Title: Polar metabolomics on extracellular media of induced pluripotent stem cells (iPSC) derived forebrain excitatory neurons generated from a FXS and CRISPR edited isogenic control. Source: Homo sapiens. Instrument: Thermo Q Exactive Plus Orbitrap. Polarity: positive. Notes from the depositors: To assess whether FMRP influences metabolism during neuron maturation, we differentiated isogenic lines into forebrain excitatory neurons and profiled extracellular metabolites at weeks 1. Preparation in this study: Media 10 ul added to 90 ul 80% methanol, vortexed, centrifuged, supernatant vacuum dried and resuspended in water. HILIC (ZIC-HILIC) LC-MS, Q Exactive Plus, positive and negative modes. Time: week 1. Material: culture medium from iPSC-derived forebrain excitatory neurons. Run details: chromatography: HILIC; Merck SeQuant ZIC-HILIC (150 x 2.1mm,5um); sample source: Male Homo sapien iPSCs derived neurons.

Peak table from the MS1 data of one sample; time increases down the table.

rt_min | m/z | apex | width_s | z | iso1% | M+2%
4.75 | 159.113 | 2.2e5 | 163 | - | - | -
4.75 | 213.123 | 7.0e4 | 35 | - | - | -
4.78 | 92.037 | 4.7e5 | 105 | - | - | -
4.78 | 137.082 | 2.8e5 | 152 | - | - | -
4.78 | 209.096 | 2.1e5 | 11 | - | - | -
4.78 | 227.085 | 1.7e5 | 19 | - | - | -
4.78 | 252.049 | 1.5e5 | 24 | - | - | -
4.78 | 279.159 | 1.5e5 | 153 | - | - | -
4.78 | 135.067 | 1.0e5 | 62 | - | - | -
4.80 | 146.118 | 3.1e5 | 23 | - | - | -
4.80 | 470.143 | 2.4e5 | 30 | - | - | -
4.80 | 310.128 | 2.3e5 | 33 | - | - | -
4.80 | 421.137 | 2.2e5 | 31 | - | - | -
4.80 | 102.092 | 1.8e5 | 167 | - | - | -
4.80 | 120.062 | 1.7e5 | 14 | - | - | -
4.80 | 153.102 | 1.1e5 | 26 | - | - | -
4.82 | 333.148 | 3.9e5 | 16 | - | - | -
4.82 | 232.040 | 3.6e5 | 7 | - | - | -
4.82 | 125.108 | 3.4e5 | 154 | - | - | -
4.82 | 220.040 | 2.6e5 | 25 | - | - | -
4.82 | 154.053 | 2.6e5 | 30 | - | - | -
4.82 | 534.191 | 2.4e5 | 16 | - | - | -
4.82 | 101.108 | 1.7e5 | 97 | - | - | -
4.82 | 175.098 | 1.6e5 | 67 | - | - | -
4.82 | 237.087 | 1.4e5 | 10 | - | - | -
4.82 | 180.102 | 1.2e5 | 46 | - | - | -
4.82 | 117.103 | 1.1e5 | 156 | - | - | -
4.85 | 127.123 | 4.5e5 | 13 | - | - | -
4.85 | 120.095 | 3.7e5 | 19 | - | - | -
4.85 | 77.039 | 3.7e5 | 7 | - | - | -
4.85 | 257.147 | 3.3e5 | 23 | - | - | -
4.85 | 109.076 | 3.2e5 | 36 | - | - | -
4.85 | 166.068 | 3.1e5 | 7 | - | - | -
4.85 | 94.066 | 3.1e5 | 6 | - | - | -
4.85 | 584.172 | 2.1e5 | 17 | - | - | -
4.85 | 108.081 | 2.0e5 | 7 | - | - | -
4.85 | 172.076 | 1.8e5 | 21 | - | - | -
4.85 | 245.060 | 1.7e5 | 9 | - | - | -
4.85 | 366.094 | 1.7e5 | 17 | - | - | -
4.85 | 302.103 | 1.5e5 | 9 | - | - | -
4.85 | 87.092 | 1.5e5 | 143 | - | - | -
4.87 | 132.053 | 4.7e5 | 17 | - | - | -
4.87 | 166.109 | 3.9e5 | 20 | - | - | -
4.87 | 552.164 | 3.3e5 | 14 | - | - | -
4.87 | 411.062 | 3.0e5 | 16 | - | - | -
4.87 | 192.102 | 1.7e5 | 10 | - | - | -
4.87 | 104.062 | 1.5e5 | 10 | - | - | -
4.87 | 158.081 | 1.1e5 | 13 | - | - | -
4.90 | 397.111 | 4.3e5 | 20 | - | - | -
4.90 | 394.161 | 2.3e5 | 14 | - | - | -
4.90 | 182.081 | 2.3e5 | 26 | - | - | -
4.90 | 372.102 | 2.2e5 | 14 | - | - | -
4.90 | 162.092 | 1.8e5 | 21 | - | - | -
4.90 | 400.101 | 1.4e5 | 20 | - | - | -
4.90 | 274.107 | 1.3e5 | 29 | - | - | -
4.92 | 161.108 | 2.1e5 | 19 | - | - | -
4.92 | 79.055 | 1.6e5 | 11 | - | - | -
4.92 | 115.123 | 1.6e5 | 51 | - | - | -
4.92 | 251.054 | 1.4e5 | 26 | - | - | -
4.94 | 211.054 | 2.8e5 | 16 | - | - | -
4.94 | 106.065 | 2.6e5 | 11 | - | - | -
4.94 | 198.080 | 2.4e5 | 17 | - | - | -
4.94 | 540.195 | 2.2e5 | 17 | - | - | -
4.94 | 325.191 | 2.0e5 | 9 | - | - | -
4.94 | 561.209 | 1.8e5 | 19 | - | - | -
4.97 | 214.099 | 2.2e5 | 46 | - | - | -
4.97 | 391.094 | 2.1e5 | 11 | - | - | -
4.99 | 166.112 | 1.6e5 | 16 | - | - | -
5.01 | 94.066 | 1.8e5 | 4 | - | - | -
5.01 | 220.040 | 1.7e5 | 32 | - | - | -
5.01 | 125.082 | 1.6e5 | 32 | - | - | -
5.04 | 548.296 | 1.7e5 | 9 | - | - | -
5.04 | 400.244 | 1.3e5 | 29 | - | - | -
5.06 | 172.116 | 3.7e5 | 95 | - | - | -
5.06 | 122.097 | 2.4e5 | 34 | - | - | -
5.06 | 192.102 | 2.0e5 | 23 | - | - | -
5.06 | 404.217 | 1.8e5 | 26 | - | - | -
5.09 | 193.095 | 2.3e5 | 30 | - | - | -
5.09 | 198.149 | 1.5e5 | 9 | - | - | -
5.09 | 125.038 | 7.7e4 | 24 | - | - | -
5.09 | 143.154 | 7.2e4 | 7 | - | - | -
5.11 | 139.098 | 4.5e5 | 13 | - | - | -
5.11 | 253.121 | 3.9e5 | 14 | - | - | -
5.11 | 136.076 | 3.5e5 | 39 | - | - | -
5.11 | 374.023 | 1.7e5 | 22 | - | - | -
5.11 | 302.124 | 1.0e5 | 7 | - | - | -
5.13 | 163.098 | 1.7e5 | 33 | - | - | -
5.13 | 365.207 | 1.2e5 | 20 | - | - | -
5.13 | 146.081 | 1.2e5 | 27 | - | - | -
5.13 | 155.154 | 1.1e5 | 20 | - | - | -
5.13 | 212.128 | 1.0e5 | 22 | - | - | -
5.13 | 163.112 | 7.4e4 | 22 | - | - | -
5.13 | 527.225 | 7.2e4 | 12 | - | - | -
5.13 | 180.138 | 7.1e4 | 22 | - | - | -
5.13 | 194.067 | 5.9e4 | 20 | - | - | -
5.16 | 212.084 | 1.3e5 | 16 | - | - | -
5.16 | 129.066 | 1.1e5 | 32 | - | - | -
5.16 | 175.002 | 1.0e5 | 16 | - | - | -
5.16 | 127.050 | 1.0e5 | 24 | - | - | -
5.16 | 204.088 | 1.0e5 | 24 | - | - | -
5.16 | 88.113 | 1.0e5 | 23 | - | - | -
5.16 | 150.103 | 1.0e5 | 27 | - | - | -
5.16 | 96.045 | 9.6e4 | 24 | - | - | -
5.16 | 169.097 | 9.0e4 | 23 | - | - | -
5.16 | 151.087 | 8.8e4 | 23 | - | - | -
5.16 | 325.191 | 8.2e4 | 14 | - | - | -
5.16 | 165.139 | 7.3e4 | 17 | - | - | -
5.16 | 178.072 | 7.2e4 | 13 | - | - | -
5.16 | 405.199 | 7.1e4 | 13 | - | - | -
5.16 | 175.119 | 7.0e4 | 17 | - | - | -
5.16 | 218.117 | 6.7e4 | 17 | - | - | -
5.16 | 222.098 | 5.5e4 | 14 | - | - | -
5.16 | 194.129 | 5.4e4 | 7 | - | - | -
5.16 | 423.182 | 5.2e4 | 17 | - | - | -
5.18 | 277.199 | 2.0e5 | 34 | - | - | -
5.18 | 88.022 | 1.5e5 | 29 | - | - | -
5.18 | 139.087 | 1.1e5 | 24 | - | - | -
5.18 | 174.113 | 9.6e4 | 17 | - | - | -
5.18 | 161.096 | 8.5e4 | 24 | - | - | -
5.18 | 143.118 | 7.9e4 | 22 | - | - | -
5.18 | 541.147 | 7.4e4 | 7 | - | - | -
5.18 | 213.160 | 6.7e4 | 23 | - | - | -
5.18 | 338.118 | 5.9e4 | 9 | - | - | -
5.18 | 108.056 | 5.3e4 | 14 | - | - | -
5.18 | 230.139 | 4.9e4 | 12 | - | - | -
5.18 | 265.112 | 4.8e4 | 16 | - | - | -
5.18 | 96.081 | 4.7e4 | 14 | - | - | -
5.18 | 146.096 | 4.2e4 | 16 | - | - | -
5.21 | 112.051 | 1.7e5 | 22 | - | - | -
5.21 | 180.102 | 1.5e5 | 30 | - | - | -
5.21 | 216.066 | 1.3e5 | 27 | - | - | -
5.21 | 161.092 | 7.6e4 | 17 | - | - | -
5.21 | 279.093 | 5.7e4 | 16 | - | - | -
5.21 | 102.067 | 5.5e4 | 13 | - | - | -
5.21 | 283.165 | 4.7e4 | 10 | - | - | -
5.21 | 183.088 | 4.7e4 | 12 | - | - | -
5.23 | 145.134 | 2.1e5 | 29 | - | - | -
5.23 | 84.081 | 1.8e5 | 33 | - | - | -
5.23 | 149.082 | 1.4e5 | 19 | - | - | -
5.23 | 241.154 | 1.3e5 | 29 | - | - | -
5.23 | 232.040 | 1.3e5 | 23 | - | - | -
5.23 | 204.102 | 1.2e5 | 16 | - | - | -
5.23 | 87.056 | 1.2e5 | 30 | - | - | -
5.23 | 214.144 | 1.1e5 | 17 | - | - | -
5.23 | 119.086 | 8.5e4 | 23 | - | - | -
5.23 | 157.097 | 8.4e4 | 23 | - | - | -
5.23 | 137.071 | 7.8e4 | 19 | - | - | -
5.23 | 165.114 | 7.6e4 | 22 | - | - | -
5.23 | 108.081 | 7.6e4 | 17 | - | - | -
5.23 | 123.092 | 7.0e4 | 19 | - | - | -
5.23 | 160.097 | 7.0e4 | 23 | - | - | -
5.23 | 100.040 | 6.4e4 | 10 | - | - | -
5.23 | 222.112 | 6.1e4 | 10 | - | - | -
5.23 | 157.988 | 5.4e4 | 14 | - | - | -
5.23 | 207.101 | 5.1e4 | 14 | - | - | -
5.23 | 177.139 | 4.9e4 | 14 | - | - | -
5.23 | 271.143 | 4.5e4 | 10 | - | - | -
5.23 | 187.098 | 4.5e4 | 10 | - | - | -
5.23 | 152.057 | 4.4e4 | 17 | - | - | -
5.25 | 158.154 | 1.5e5 | 32 | - | - | -
5.25 | 150.077 | 1.3e5 | 27 | - | - | -
5.25 | 175.098 | 1.1e5 | 24 | - | - | -
5.25 | 428.275 | 9.2e4 | 19 | - | - | -
5.25 | 164.082 | 9.0e4 | 22 | - | - | -
5.25 | 181.108 | 8.5e4 | 17 | - | - | -
5.25 | 114.128 | 7.8e4 | 23 | - | - | -
5.25 | 153.077 | 6.8e4 | 20 | - | - | -
5.25 | 284.197 | 6.4e4 | 16 | - | - | -
5.25 | 133.076 | 6.3e4 | 17 | - | - | -
5.25 | 216.123 | 6.0e4 | 20 | - | - | -
5.25 | 162.103 | 5.7e4 | 16 | - | - | -
5.25 | 209.103 | 4.8e4 | 17 | - | - | -
5.25 | 141.077 | 4.8e4 | 9 | - | - | -
5.25 | 111.067 | 4.4e4 | 13 | - | - | -
5.25 | 147.055 | 3.8e4 | 13 | - | - | -
5.25 | 180.113 | 3.4e4 | 10 | - | - | -
5.28 | 128.954 | 1.6e5 | 16 | - | - | -
5.28 | 210.112 | 1.3e5 | 27 | - | - | -
5.28 | 110.060 | 1.2e5 | 27 | - | - | -
5.28 | 148.087 | 1.2e5 | 24 | - | - | -
5.28 | 126.055 | 1.0e5 | 24 | - | - | -
5.28 | 139.050 | 8.2e4 | 19 | - | - | -
5.28 | 164.093 | 7.5e4 | 23 | - | - | -
5.28 | 137.059 | 7.4e4 | 20 | - | - | -
5.28 | 154.123 | 7.3e4 | 14 | - | - | -
5.28 | 150.066 | 6.5e4 | 19 | - | - | -
5.28 | 193.108 | 6.5e4 | 22 | - | - | -
5.28 | 112.076 | 6.1e4 | 16 | - | - | -
5.28 | 144.927 | 5.6e4 | 9 | - | - | -
5.28 | 303.123 | 5.4e4 | 10 | - | - | -
5.28 | 195.113 | 4.2e4 | 7 | - | - | -
5.28 | 221.074 | 4.0e4 | 10 | - | - | -
5.30 | 137.082 | 2.1e5 | 22 | - | - | -
5.30 | 101.071 | 1.6e5 | 32 | - | - | -
5.30 | 97.992 | 1.3e5 | 32 | - | - | -
5.30 | 198.113 | 1.3e5 | 24 | - | - | -
5.30 | 164.067 | 1.2e5 | 26 | - | - | -
5.30 | 131.163 | 1.2e5 | 23 | - | - | -
5.30 | 170.092 | 6.3e4 | 22 | - | - | -
5.30 | 149.071 | 5.2e4 | 17 | - | - | -
5.33 | 207.107 | 2.6e5 | 33 | - | - | -
5.33 | 176.066 | 2.5e5 | 10 | - | - | -
5.33 | 128.082 | 1.5e5 | 27 | - | - | -
5.33 | 217.097 | 1.3e5 | 17 | - | - | -
5.33 | 195.088 | 1.2e5 | 29 | - | - | -
5.33 | 118.082 | 1.1e5 | 22 | - | - | -
5.33 | 383.217 | 9.9e4 | 30 | - | - | -
5.33 | 210.134 | 9.3e4 | 20 | - | - | -
5.33 | 240.142 | 7.7e4 | 23 | - | - | -
5.33 | 155.093 | 7.0e4 | 16 | - | - | -
5.33 | 191.111 | 5.7e4 | 14 | - | - | -
5.33 | 142.123 | 5.5e4 | 14 | - | - | -
5.33 | 160.076 | 5.2e4 | 13 | - | - | -
5.33 | 267.134 | 5.0e4 | 9 | - | - | -
5.33 | 117.074 | 4.9e4 | 9 | - | - | -
5.33 | 189.113 | 4.7e4 | 16 | - | - | -
5.33 | 192.088 | 4.7e4 | 13 | - | - | -
5.35 | 139.018 | 2.6e5 | 131 | - | - | -
5.35 | 244.118 | 2.1e5 | 23 | - | - | -
5.35 | 146.980 | 1.7e5 | 32 | - | - | -
5.35 | 101.108 | 1.4e5 | 30 | - | - | -
5.35 | 195.121 | 1.3e5 | 26 | - | - | -
5.35 | 114.055 | 1.1e5 | 26 | - | - | -
5.35 | 141.066 | 9.2e4 | 23 | - | - | -
5.35 | 186.033 | 8.5e4 | 14 | - | - | -
5.35 | 89.108 | 8.3e4 | 19 | - | - | -
5.35 | 252.102 | 7.0e4 | 9 | - | - | -
5.35 | 236.124 | 6.7e4 | 7 | - | - | -
5.35 | 169.076 | 5.8e4 | 14 | - | - | -
5.35 | 151.061 | 5.3e4 | 16 | - | - | -
5.35 | 184.181 | 5.3e4 | 20 | - | - | -
5.37 | 174.076 | 3.6e5 | 16 | - | - | -
5.37 | 132.106 | 3.4e5 | 14 | - | - | -
5.37 | 168.138 | 3.3e5 | 199 | - | - | -
5.37 | 225.131 | 2.3e5 | 83 | - | - | -
5.37 | 156.991 | 1.4e5 | 26 | - | - | -
5.37 | 174.128 | 1.1e5 | 32 | - | - | -
5.37 | 179.154 | 7.7e4 | 29 | - | - | -
5.37 | 209.092 | 6.7e4 | 13 | - | - | -
5.37 | 86.071 | 4.6e4 | 7 | - | - | -
5.40 | 472.176 | 3.1e5 | 7 | - | - | -
5.40 | 370.233 | 1.7e5 | 13 | - | - | -
5.40 | 234.149 | 1.3e5 | 16 | - | - | -
5.40 | 134.071 | 1.3e5 | 32 | - | - | -
5.40 | 494.158 | 1.0e5 | 6 | - | - | -
5.40 | 123.067 | 8.1e4 | 20 | - | - | -
5.40 | 111.075 | 6.7e4 | 12 | - | - | -
5.40 | 82.066 | 4.8e4 | 20 | - | - | -
5.42 | 83.061 | 4.1e5 | 14 | - | - | -
5.42 | 521.169 | 2.3e5 | 18 | - | - | -
5.42 | 129.139 | 1.9e5 | 26 | - | - | -
5.42 | 98.060 | 1.8e5 | 27 | - | - | -
5.42 | 221.092 | 1.7e5 | 13 | - | - | -
5.42 | 250.093 | 1.6e5 | 27 | - | - | -
5.42 | 132.093 | 1.3e5 | 7 | - | - | -
5.42 | 313.176 | 1.3e5 | 12 | - | - | -
5.42 | 212.106 | 1.1e5 | 12 | - | - | -
5.42 | 203.082 | 1.0e5 | 13 | - | - | -
5.42 | 118.083 | 9.7e4 | 13 | - | - | -
5.42 | 514.312 | 9.4e4 | 10 | - | - | -
5.42 | 223.119 | 9.2e4 | 20 | - | - | -
5.42 | 138.103 | 8.6e4 | 24 | - | - | -
5.42 | 162.113 | 8.3e4 | 16 | - | - | -
5.42 | 132.152 | 7.7e4 | 7 | - | - | -
5.42 | 177.113 | 7.5e4 | 23 | - | - | -
5.45 | 132.097 | 4.1e5 | 14 | - | - | -
5.45 | 759.267 | 3.3e5 | 7 | - | - | -
5.45 | 327.206 | 2.7e5 | 9 | - | - | -
5.45 | 753.250 | 2.7e5 | 6 | - | - | -
5.45 | 159.113 | 2.2e5 | 34 | - | - | -
5.45 | 710.275 | 2.2e5 | 6 | - | - | -
5.45 | 224.092 | 1.8e5 | 20 | - | - | -
5.45 | 117.103 | 9.7e4 | 22 | - | - | -
5.47 | 89.080 | 1.5e5 | 33 | - | - | -
5.49 | 488.189 | 1.2e5 | 7 | - | - | -
5.52 | 107.061 | 2.3e5 | 23 | - | - | -
5.52 | 342.169 | 1.9e5 | 14 | - | - | -
5.52 | 607.238 | 1.9e5 | 11 | - | - | -
5.52 | 404.185 | 1.4e5 | 10 | - | - | -
5.54 | 515.161 | 4.4e5 | 21 | - | - | -
5.54 | 239.147 | 3.1e5 | 10 | - | - | -
5.54 | 155.118 | 3.0e5 | 6 | - | - | -
5.54 | 409.211 | 2.7e5 | 10 | - | - | -
5.54 | 312.195 | 2.3e5 | 7 | - | - | -
5.54 | 302.114 | 2.1e5 | 6 | - | - | -
5.54 | 734.276 | 1.2e5 | 9 | - | - | -
5.56 | 190.051 | 3.8e5 | 9 | - | - | -
5.59 | 477.233 | 4.7e5 | 16 | - | - | -
5.59 | 235.075 | 3.4e5 | 20 | - | - | -
5.61 | 119.300 | 2.2e5 | 18 | - | - | -
5.66 | 174.149 | 3.5e5 | 17 | - | - | -
5.66 | 79.478 | 2.6e5 | 10 | - | - | -
5.66 | 106.087 | 2.5e5 | 27 | - | - | -
5.66 | 70.065 | 1.9e5 | 18 | - | - | -
5.68 | 955.401 | 2.2e5 | 14 | - | - | -
5.71 | 242.098 | 4.5e5 | 13 | - | - | -
5.71 | 132.089 | 3.6e5 | 10 | - | - | -
5.71 | 221.095 | 3.4e5 | 20 | - | - | -
5.71 | 132.150 | 3.3e5 | 21 | - | - | -
5.71 | 115.076 | 2.6e5 | 14 | - | - | -
5.71 | 237.319 | 2.3e5 | 8 | - | - | -
5.71 | 240.913 | 2.2e5 | 16 | - | - | -
5.73 | 86.102 | 3.4e5 | 20 | - | - | -
5.73 | 976.385 | 2.7e5 | 16 | - | - | -
5.75 | 86.089 | 4.0e5 | 10 | - | - | -
5.75 | 86.104 | 3.8e5 | 8 | - | - | -
5.75 | 118.089 | 2.1e5 | 17 | - | - | -
5.78 | 86.071 | 3.3e5 | 13 | - | - | -
5.80 | 237.091 | 2.9e5 | 30 | - | - | -
5.80 | 319.116 | 2.4e5 | 10 | - | - | -
5.80 | 342.169 | 1.4e5 | 20 | - | - | -
5.85 | 132.092 | 3.0e5 | 9 | - | - | -
5.85 | 151.057 | 2.2e5 | 11 | - | - | -
5.85 | 372.319 | 1.4e5 | 37 | - | - | -
5.87 | 535.120 | 4.1e5 | 31 | - | - | -
5.87 | 299.043 | 3.8e5 | 9 | - | - | -
5.87 | 409.211 | 2.9e5 | 17 | - | - | -
5.87 | 132.089 | 2.2e5 | 10 | - | - | -
5.87 | 86.105 | 2.1e5 | 16 | - | - | -
5.87 | 136.022 | 1.9e5 | 50 | - | - | -
5.87 | 157.134 | 1.8e5 | 26 | - | - | -
5.87 | 451.196 | 1.4e5 | 10 | - | - | -
5.87 | 760.268 | 1.3e5 | 10 | - | - | -
5.87 | 213.094 | 1.2e5 | 40 | - | - | -
5.89 | 87.027 | 4.3e5 | 14 | - | - | -
5.89 | 200.164 | 2.1e5 | 24 | - | - | -
5.89 | 327.206 | 2.0e5 | 13 | - | - | -
5.89 | 160.076 | 1.9e5 | 17 | - | - | -
5.89 | 190.074 | 1.8e5 | 13 | - | - | -
5.89 | 370.233 | 1.7e5 | 13 | - | - | -
5.89 | 158.068 | 8.1e4 | 9 | - | - | -
5.89 | 105.037 | 7.2e4 | 9 | - | - | -
5.92 | 753.249 | 4.4e5 | 7 | - | - | -
5.92 | 188.078 | 3.6e5 | 14 | - | - | -
5.92 | 710.274 | 2.6e5 | 10 | - | - | -
5.92 | 514.312 | 1.1e5 | 11 | - | - | -
5.92 | 86.089 | 1.1e5 | 13 | - | - | -
5.92 | 85.011 | 1.0e5 | 7 | - | - | -
5.94 | 117.057 | 2.6e5 | 14 | - | - | -
5.94 | 91.055 | 2.6e5 | 23 | - | - | -
5.94 | 159.076 | 2.5e5 | 9 | - | - | -
5.94 | 189.068 | 2.5e5 | 10 | - | - | -
5.94 | 206.094 | 2.4e5 | 13 | - | - | -
5.94 | 302.114 | 2.4e5 | 17 | - | - | -
5.94 | 151.058 | 2.3e5 | 7 | - | - | -
5.94 | 115.054 | 1.5e5 | 11 | - | - | -
5.94 | 775.233 | 1.3e5 | 9 | - | - | -
5.94 | 465.165 | 1.2e5 | 9 | - | - | -
5.94 | 244.129 | 1.1e5 | 11 | - | - | -
5.94 | 103.055 | 1.1e5 | 33 | - | - | -
5.97 | 262.128 | 4.5e5 | 21 | - | - | -
5.97 | 190.107 | 3.7e5 | 53 | - | - | -
5.97 | 236.083 | 2.5e5 | 24 | - | - | -
5.97 | 406.167 | 2.4e5 | 30 | - | - | -
5.97 | 143.073 | 2.4e5 | 14 | - | - | -
5.97 | 418.112 | 2.0e5 | 17 | - | - | -
5.97 | 781.248 | 1.9e5 | 11 | - | - | -
5.97 | 150.065 | 1.7e5 | 9 | - | - | -
5.97 | 202.108 | 1.5e5 | 24 | - | - | -
5.97 | 273.159 | 1.3e5 | 13 | - | - | -
5.97 | 164.092 | 1.1e5 | 20 | - | - | -
5.97 | 215.094 | 8.3e4 | 36 | - | - | -
5.99 | 521.169 | 4.2e5 | 19 | - | - | -
5.99 | 130.065 | 3.6e5 | 24 | - | - | -
5.99 | 109.064 | 1.6e5 | 14 | - | - | -
5.99 | 168.150 | 1.4e5 | 32 | - | - | -
5.99 | 241.154 | 1.1e5 | 33 | - | - | -
5.99 | 148.043 | 1.1e5 | 22 | - | - | -
5.99 | 117.103 | 1.1e5 | 42 | - | - | -
5.99 | 487.147 | 8.6e4 | 6 | - | - | -
5.99 | 236.124 | 7.7e4 | 9 | - | - | -
6.01 | 227.079 | 4.2e5 | 10 | - | - | -
6.01 | 367.150 | 3.6e5 | 14 | - | - | -
6.01 | 543.150 | 2.4e5 | 9 | - | - | -
6.01 | 494.158 | 2.4e5 | 14 | - | - | -
6.01 | 74.061 | 1.7e5 | 93 | - | - | -
6.01 | 803.231 | 1.3e5 | 6 | - | - | -
6.01 | 158.154 | 1.3e5 | 40 | - | - | -
6.01 | 168.077 | 1.0e5 | 33 | - | - | -
6.01 | 145.069 | 9.4e4 | 37 | - | - | -
6.01 | 416.184 | 7.3e4 | 10 | - | - | -
6.01 | 137.107 | 7.1e4 | 36 | - | - | -
6.04 | 72.081 | 4.1e5 | 16 | - | - | -
6.04 | 540.220 | 2.0e5 | 10 | - | - | -
6.04 | 133.100 | 1.3e5 | 6 | - | - | -
6.04 | 754.238 | 9.0e4 | 9 | - | - | -
6.06 | 203.082 | 8.5e4 | 35 | - | - | -
6.06 | 244.118 | 8.1e4 | 13 | - | - | -
6.06 | 204.088 | 7.8e4 | 25 | - | - | -
6.06 | 170.118 | 7.0e4 | 30 | - | - | -
6.06 | 115.050 | 5.8e4 | 22 | - | - | -
6.06 | 165.139 | 4.8e4 | 19 | - | - | -
6.09 | 97.076 | 4.3e5 | 20 | - | - | -
6.09 | 249.061 | 3.6e5 | 16 | - | - | -
6.09 | 389.131 | 1.5e5 | 10 | - | - | -
6.09 | 121.040 | 1.5e5 | 14 | - | - | -
6.09 | 89.080 | 1.5e5 | 49 | - | - | -
6.09 | 513.209 | 1.2e5 | 10 | - | - | -
6.09 | 110.060 | 8.7e4 | 33 | - | - | -
6.09 | 106.053 | 6.5e4 | 30 | - | - | -
